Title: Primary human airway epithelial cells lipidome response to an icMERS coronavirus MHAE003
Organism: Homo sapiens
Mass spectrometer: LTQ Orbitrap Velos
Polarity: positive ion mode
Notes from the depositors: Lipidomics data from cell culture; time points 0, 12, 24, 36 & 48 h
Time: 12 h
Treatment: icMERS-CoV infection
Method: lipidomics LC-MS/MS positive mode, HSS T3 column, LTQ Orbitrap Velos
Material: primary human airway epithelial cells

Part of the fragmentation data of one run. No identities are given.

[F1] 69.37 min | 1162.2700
580.9290	482
581.8966	999
582.8657	454
583.7930	21

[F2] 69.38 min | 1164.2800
580.6392	160
581.6404	627
582.6440	999
583.6475	698
584.6503	154
1162.5945	23

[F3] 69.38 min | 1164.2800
580.8849	170
581.8521	668
582.8525	999
583.8383	704
584.8335	184

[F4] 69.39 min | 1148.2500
140.8426	42
163.1192	46
566.6216	489
567.6254	774
568.6296	415
569.1739	48
580.6377	508
581.6410	999
582.6455	481
677.8907	40
870.2458	53
895.2680	45

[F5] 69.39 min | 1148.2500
566.8870	479
567.8677	965
568.8630	491
580.8746	482
581.8740	999
582.8807	538

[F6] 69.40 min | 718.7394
184.1941	24
577.6934	151
660.8496	20
661.9729	21
662.9879	87
683.0378	38
683.9913	82
687.0272	26
700.0217	50
701.0333	284
701.9548	999

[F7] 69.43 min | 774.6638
580.8193	999
581.6592	30
714.9675	22
756.0050	86
756.9792	176
758.0497	28

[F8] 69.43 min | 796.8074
109.1017	42
113.0595	131
131.0698	247
184.0720	100
199.0152	28
204.1002	36
393.4402	31
580.6268	33
628.4905	83
683.5532	155
684.5541	999
739.6134	48
740.6161	675
778.7440	44

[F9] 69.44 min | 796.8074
524.6923	20
525.6758	22
655.8645	29
670.7866	25
684.8057	72
695.9901	25
713.9418	27
737.7440	27
739.9131	94
740.8469	999
742.0160	28
763.8259	43
779.0187	148
780.0262	29

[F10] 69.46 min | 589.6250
407.7162	129
463.7355	196
543.9898	263
570.9000	201
571.8018	999

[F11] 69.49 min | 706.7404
184.1881	66
436.5363	36
622.9132	131
632.9437	44
633.9368	33
646.8932	39
653.9360	121
671.1000	81
671.9622	999
672.9620	58
674.9347	38
687.9341	129
689.0056	447
689.9359	369

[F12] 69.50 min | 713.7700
132.1380	191
133.1413	66
580.6385	79
581.6409	525
582.6444	999
